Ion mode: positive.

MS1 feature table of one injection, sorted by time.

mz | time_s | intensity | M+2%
112.016 | 222 | 1.4e1 | -
452.174 | 222 | 2.5e1 | -
147.044 | 223 | 4.1e1 | -
402.161 | 223 | 2.8e1 | -
145.938 | 223 | 1.1e1 | -
773.206 | 223 | 5.3e1 | -
255.123 | 223 | 3.8e1 | -
158.002 | 224 | 3.0e1 | -
186.958 | 224 | 2.8e1 | -
438.192 | 224 | 1.2e1 | -
130.967 | 224 | 5.2e1 | -
128.953 | 224 | 4.5e1 | -
102.013 | 225 | 1.5e1 | -
141.956 | 225 | 2.9e1 | -
420.754 | 225 | 1.2e1 | -
667.851 | 226 | 3.0e1 | -
245.184 | 226 | 4.7e1 | -
111.019 | 226 | 3.2e1 | -
114.973 | 227 | 1.1e1 | -
145.932 | 227 | 1.1e1 | -
743.211 | 227 | 4.5e1 | -
744.187 | 227 | 2.3e1 | -
112.958 | 227 | 1.2e1 | -
110.018 | 227 | 1.1e1 | -
159.110 | 228 | 2.6e1 | -
111.023 | 228 | 2.4e1 | -
1215.204 | 229 | 5.4e1 | -
597.147 | 229 | 4.8e1 | -
680.068 | 229 | 4.1e1 | -
585.168 | 229 | 4.1e1 | -
614.141 | 229 | 3.1e1 | -
338.547 | 229 | 2.9e1 | -
1163.280 | 229 | 2.8e1 | -
603.127 | 229 | 3.9e1 | -
681.067 | 229 | 3.6e1 | -
924.610 | 229 | 2.0e1 | -
652.076 | 229 | 1.1e1 | -
263.139 | 230 | 1.5e1 | -
112.012 | 230 | 1.2e1 | -
141.959 | 231 | 3.7e1 | -
